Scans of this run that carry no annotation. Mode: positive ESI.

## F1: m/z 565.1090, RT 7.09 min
317.0665 100
318.0570 22
127.0404 22
85.0271 11
159.0293 10
97.0271 10
145.0511 7
109.0320 7
105.0190 7
319.0625 6
177.0577 5
263.1627 5
487.2534 5
410.0576 4

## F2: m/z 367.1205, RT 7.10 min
149.0962 100
93.0695 64
79.0536 34
121.1011 32
107.0491 28
125.0171 13
201.0364 12
91.0557 12
131.0856 10
183.0182 10
150.0980 9
93.0329 9
155.0230 9
127.0309 8
129.0304 8
126.0231 7
147.0398 6
78.9944 6
109.0853 6
203.0248 6
81.0310 6
202.0324 5
155.0617 5
122.1009 5
94.0714 5
173.0268 5
81.0647 4
95.0476 4

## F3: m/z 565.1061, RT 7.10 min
317.0661 100
127.0400 19
318.0695 17
85.0297 14
145.0477 11
87.0081 9
231.0505 8
159.0390 7
110.0385 5
147.1136 5
81.0328 4
69.0314 4
177.0541 4
99.0454 4
149.0953 4
147.0548 4
109.0301 3
128.0550 3
105.0140 3

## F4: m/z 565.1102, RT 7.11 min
317.0661 100
318.0717 23
127.0426 15
145.0485 8
81.0327 5
85.0285 5
105.0206 5
159.0326 4
147.0272 4
163.0374 4
109.0335 4
231.0469 4
177.0432 3
128.0413 3
319.1068 3
317.1832 3
167.1028 3
159.0823 3
205.0548 3
87.0088 2
129.0268 2
232.0695 2

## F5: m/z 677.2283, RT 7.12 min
149.0961 100
367.1282 42
201.0261 30
293.1043 15
369.1282 15
183.0226 12
368.1264 11
131.0483 10
167.1065 10
168.1091 8
150.0984 8
185.0166 6
93.0695 6
121.1100 6
79.0545 6
177.0666 6
203.0316 5
107.0519 5
155.0299 5
103.0690 5
367.2374 5
385.1412 5
85.0315 4
202.0318 4
294.1081 4
339.1393 4

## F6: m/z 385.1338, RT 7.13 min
149.0953 100
93.0693 31
121.1011 25
107.0501 24
201.0357 16
81.0694 12
79.0549 11
183.0176 11
91.0529 10
150.0998 9
125.0157 8
155.0245 5
203.0373 5
93.0315 5
119.0844 4
122.1056 4
165.0583 4
136.0594 3
324.0911 3
77.0531 3
119.0492 3
165.0873 3
131.0828 3
167.1078 3
155.1037 3
184.0173 3

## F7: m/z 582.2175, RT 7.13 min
149.0957 100
367.1307 33
167.1064 20
201.0290 10
81.0693 9
369.1221 7
121.1035 6
150.1051 5
183.0242 4
163.0412 4
177.0540 4
368.0998 4
167.1746 4
368.1508 4
293.1073 4
203.0285 3
385.1370 3
232.1528 3
97.0227 3

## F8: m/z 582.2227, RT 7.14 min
149.0966 100
367.1308 25
150.0981 12
368.1312 10
167.1055 9
201.0368 8
369.1279 6
386.1409 6
149.1719 5
81.0685 5
203.1367 4
369.2118 4
121.1042 4
151.0519 4
93.0748 4

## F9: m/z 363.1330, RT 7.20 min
177.0565 100
125.0579 19
123.0795 18
151.0775 13
145.0293 12
95.0878 11
83.0498 11
178.0629 11
109.0628 10
169.0901 9
126.1027 5
105.0731 5
81.0667 5
126.0614 4
89.0374 4
109.0365 4
79.0933 4

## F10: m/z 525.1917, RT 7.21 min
177.0544 100
151.0761 43
123.0815 27
147.0452 18
169.0939 17
127.0372 15
125.0577 13
95.0861 11
152.0833 11
178.0564 10
195.0673 9
109.0660 9
93.0690 8
339.1032 8
145.0470 8
79.0545 7
145.0252 7
107.0906 6
197.0704 6
121.1008 6
119.0520 6
313.1333 5
313.2043 5
135.9259 5
167.1113 5
296.1696 5

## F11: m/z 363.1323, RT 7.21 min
177.0554 100
151.0744 34
123.0773 23
95.0854 19
145.0307 15
125.0569 13
83.0509 11
81.0667 10
178.0602 9
169.0941 7
127.0720 6
195.0641 6
79.0531 5
105.0750 5
146.0310 4

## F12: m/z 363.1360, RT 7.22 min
177.0547 100
145.0311 23
151.0751 22
123.0796 20
125.0607 11
95.0830 9
178.0553 9
79.0533 8
169.0835 6
81.0724 5
83.0493 5
109.0671 5
96.0891 5
126.0651 5
105.0663 4
146.0388 4
108.0562 4

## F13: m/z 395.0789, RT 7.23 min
177.0554 100
145.0300 24
107.0513 10
125.0155 7
127.0323 7
178.0556 7
149.0582 6
201.0300 6
155.0211 6
117.0312 5
146.0332 5
183.0196 4
203.0234 4
113.0132 3
77.0348 3
91.0535 3
129.0312 2

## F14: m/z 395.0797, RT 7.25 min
177.0548 100
145.0285 32
107.0494 15
178.0597 14
125.0159 8
127.0294 7
183.0194 6
117.0321 6
155.0258 4
201.0229 4
91.0522 4
113.0148 3
129.0431 3
149.0558 3
146.0360 2

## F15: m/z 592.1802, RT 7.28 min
177.0547 100
395.0993 15
183.0249 12
178.0561 9
201.0354 9
203.0239 8
202.0305 6
246.1825 5

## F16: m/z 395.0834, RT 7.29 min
177.0548 100
145.0294 32
107.0498 11
178.0576 10
125.0170 9
127.0307 6
201.0363 5
146.0287 5
183.0226 4
155.0343 4
147.0512 4
117.0341 4
89.0452 4
155.0643 3
91.0528 3
185.0152 2
119.0504 2

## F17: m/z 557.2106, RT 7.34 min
181.0851 100
177.0561 32
179.0713 28
163.0796 24
197.0766 20
182.0900 14
343.1458 14
325.1445 11
199.0960 11
307.1169 8
341.1234 7
305.1717 6
161.0739 6
183.0715 6
164.0759 6
263.1196 5
296.1227 5
165.0597 5
503.5237 4
135.0657 4

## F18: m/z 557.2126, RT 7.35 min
181.0863 100
177.0524 28
163.0750 25
182.0902 15
343.1425 14
197.0811 13
325.1208 12
179.0737 11
178.0585 8
199.0986 8
127.0360 7
341.1225 7
183.0668 6
161.0580 4
135.0800 4
164.0800 4
289.1042 3
145.0361 3
503.1827 3
539.2139 3
323.1085 3
119.0814 3
55.0162 3
241.0656 3
309.1538 3
195.0619 3
115.0365 3
177.1261 3
485.1769 3
521.2353 3

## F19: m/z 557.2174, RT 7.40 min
181.0866 100
177.0551 30
163.0739 29
179.0698 18
325.1319 11
182.0889 9
341.1106 7
343.1469 6
161.0613 5
197.0864 5
199.1018 4
344.1456 3
164.0783 3
135.0858 3
178.0587 3
183.0763 3
145.0251 3
439.1161 3
127.0432 3
180.0755 3
504.2404 3
151.0735 2
107.0812 2
166.0634 2
342.1218 2
360.1466 2
85.0280 2
133.0630 2
362.1992 2

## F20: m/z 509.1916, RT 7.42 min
163.0390 100
131.0481 78
201.0281 37
164.0426 16
177.0582 16
293.0967 12
185.1222 11
275.0920 9
325.0898 8
165.0499 8
127.0379 8
327.0846 7
436.1737 7
163.1057 6
308.0714 6
123.0466 5
147.0382 5

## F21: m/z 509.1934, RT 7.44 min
163.0393 100
131.0479 80
293.1006 48
201.0302 23
164.0419 11
325.0948 11
132.0589 7
181.0450 7
307.0867 6
275.0890 6
127.0423 6
147.0351 5
149.0601 5
181.0781 4
331.1115 4
219.0372 4
276.0860 4
84.0819 4
185.1135 4
167.1091 4
191.1054 4
209.1300 3
479.1774 3
74.0420 3
294.0974 3

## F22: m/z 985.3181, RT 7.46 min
293.1027 100
294.1056 17
131.0494 11
475.1560 5
311.1141 3
275.0912 3
295.1035 3
476.1588 2
183.0668 2

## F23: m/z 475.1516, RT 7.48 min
131.0488 100
165.0550 70
123.0449 50
183.0665 38
137.0653 21
132.0508 20
109.0656 16
119.0509 13
69.0331 10
147.0441 9
91.0537 9
293.1378 8
209.1454 8
124.0489 8
275.0778 8
184.0719 7
191.1412 7
121.0263 7
107.0517 7
108.0539 7
133.1003 7
163.0416 7
166.0562 6
87.9447 6
153.0543 6
89.9059 6
283.0979 6
98.0270 6
103.0551 6
192.1481 6

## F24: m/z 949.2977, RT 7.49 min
293.1027 100
457.1519 42
131.0469 32
639.2128 23
294.1090 20
165.0528 16
458.1667 16
275.0894 15
657.2216 12
597.2419 12
347.1055 10
475.1747 10
621.1914 9
597.1841 9
365.1238 8
598.2264 8
931.3011 7
749.2363 7
275.1419 7
439.1370 6
750.3098 6
397.1577 6
640.2166 6
476.1492 6
659.2115 5
147.0452 5
303.0798 5
191.1455 5
294.1592 5
658.1992 5
415.1414 5
440.3597 5
750.2441 5
183.0630 5
932.3448 5
389.1333 4

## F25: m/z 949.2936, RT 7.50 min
293.0993 100
457.1420 51
639.2026 34
131.0514 32
347.1130 18
475.1655 16
657.2153 16
439.1359 15
621.2048 15
294.1009 14
397.1199 13
597.1970 12
275.0865 12
640.2385 12
165.0527 11
458.1633 11
749.2465 10
621.2883 10
183.0663 10
293.1902 9
365.1222 8
439.1906 8
329.1062 8
598.1939 8
147.0407 7
749.3181 7
209.1593 7
931.3180 7
579.1918 6
348.1179 6
131.0860 6
410.9636 6
639.3196 6
347.1761 6
658.2143 6
707.1626 6

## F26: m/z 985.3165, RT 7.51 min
293.1023 100
294.1052 14
131.0485 10
475.1628 5
311.1137 4
183.0623 3
275.0880 3
295.1096 2

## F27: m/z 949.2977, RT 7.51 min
293.1022 100
457.1459 33
639.2211 29
131.0527 22
294.1034 19
475.1584 16
640.2322 15
439.1475 14
597.2014 13
294.1608 12
657.2091 12
275.0874 12
749.2398 12
365.1261 11
458.1378 10
639.2854 10
183.0646 9
329.0966 8
347.1232 8
423.1902 7
439.2296 7
658.2301 7
750.2332 7
473.1328 6
165.0516 6
191.1400 6
123.0491 5
931.2827 5
621.2019 5
295.1401 5
641.2427 5
295.1003 5
348.1107 5
505.1393 5
303.0770 5
623.2394 5

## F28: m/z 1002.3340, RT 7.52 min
293.1021 100
311.1125 26
294.1040 14
510.1917 12
312.1159 5
131.0466 4
511.2107 4
476.1620 3
675.1740 2

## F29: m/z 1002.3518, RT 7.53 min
293.1032 100
311.1113 22
510.1948 13
294.1109 12
131.0492 5
312.1200 4
475.1616 4
511.2162 3
512.2175 3
276.1068 2

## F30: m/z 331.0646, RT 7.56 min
131.0493 100
103.0529 19
132.0548 18
151.0766 5
147.0393 4
121.1057 4
145.0465 4
183.0132 4
121.0311 3
105.0699 3
254.2394 3

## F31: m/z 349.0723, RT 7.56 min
131.0482 100
103.0555 14
121.0991 12
132.0513 11
107.0438 8
155.0427 7
133.0685 6
109.0660 6
169.1072 6
67.0517 6
95.0885 6
149.1040 5
93.0693 5

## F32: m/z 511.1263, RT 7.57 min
131.0493 100
149.0587 12
293.1030 12
85.0269 8
127.0414 8
132.0543 7
103.0522 5
145.0557 4
137.0598 4
155.0241 4
201.0326 4
183.0190 3
99.0402 3
97.0286 3
173.0331 3
150.0604 3
69.0327 3
275.0938 2
139.0712 2
147.0420 2
163.0372 2
177.0794 2
294.1588 2
273.1177 2
93.0697 2

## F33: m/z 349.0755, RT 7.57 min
131.0502 100
103.0546 22
132.0523 19
121.1068 9
95.0942 8
96.0553 7
133.0597 7
107.0460 7
147.0394 7
123.1010 6
109.0763 6
93.0694 6
123.0699 6
203.0565 6
111.0426 5
81.0681 5
104.0560 5
214.0868 5
185.0306 5
147.0723 5
199.1077 4

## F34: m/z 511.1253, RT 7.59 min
131.0504 100
149.0603 16
85.0293 10
293.1020 9
155.0280 9
137.0608 8
103.0532 8
145.0477 8
132.0512 8
183.0220 6
165.0581 5
99.0465 5
149.0937 4
127.0360 4
157.0235 4
147.0518 4
97.0281 3
163.0368 3
109.0659 3
201.0323 3
481.0486 3
252.2209 3
81.0330 3
175.0711 3
87.0464 3
111.1150 3

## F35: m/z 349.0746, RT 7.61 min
131.0497 100
121.1014 19
103.0559 13
119.0486 8
81.0692 7
132.0506 7
111.0436 6
183.0588 5
93.0707 4
79.0518 4
165.0612 4
107.0500 4
259.0985 4
83.0469 4
295.0843 4
153.0579 4
137.0651 4
149.1010 3
183.0236 3
71.0151 3
109.0991 3
91.0531 3
135.0399 3
161.0980 3

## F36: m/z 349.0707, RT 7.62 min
131.0488 100
121.1027 21
132.0524 15
93.0718 14
103.0539 8
119.0489 7
122.1160 6
165.0597 6
81.0697 6
157.0227 6
149.0979 6
95.0505 5
91.0562 5
111.0806 4
241.0786 4
137.0626 4
149.0737 4
105.0738 4
107.0468 4
249.0790 4
69.0293 3
109.0619 3
193.1159 3
147.0420 3

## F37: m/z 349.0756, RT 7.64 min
131.0489 100
121.1002 21
119.0491 16
103.0563 14
149.0981 14
107.0453 13
107.0824 12
93.0712 12
81.0690 10
79.0546 10
147.0428 8
132.0515 8
137.0581 7
91.0558 7
111.0464 6
145.1148 5
83.0505 5
121.0265 5
167.1070 5
67.0528 5

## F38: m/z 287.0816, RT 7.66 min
105.0339 100
81.0693 28
119.0488 26
91.0552 24
79.0537 24
77.0394 13
95.0493 13
106.0363 11
109.0658 7
69.0321 7
107.0473 7
137.0583 6
147.0455 6
123.0480 6
165.0522 6
81.0333 5
93.0687 4
120.0579 4

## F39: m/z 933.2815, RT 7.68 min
287.0924 100
183.0654 90
269.0800 48
305.1031 38
165.0526 33
288.1037 30
105.0343 19
449.1390 12
309.0940 10
184.0692 10
85.0266 7
431.1153 7
431.2244 6
137.0602 6
270.0847 6
291.1244 6
450.2255 6
306.1038 6
129.0776 6
288.2299 6
467.1588 6
432.1422 6
469.1241 6
718.1968 5
145.0752 5
71.0120 5
207.0558 5
325.1041 5

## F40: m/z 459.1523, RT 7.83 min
121.0653 100
149.0595 68
103.0551 53
131.0488 51
93.0696 19
105.0687 7
150.0659 7
91.0561 6
79.0522 5
279.1066 5
233.0922 5
122.0672 4
297.1298 4

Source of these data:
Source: Eremophila oldfieldii
MS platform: micrOTOF-Q II
Phylogenetic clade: h
Material: leaf extract
Setting: eremean
Dataset: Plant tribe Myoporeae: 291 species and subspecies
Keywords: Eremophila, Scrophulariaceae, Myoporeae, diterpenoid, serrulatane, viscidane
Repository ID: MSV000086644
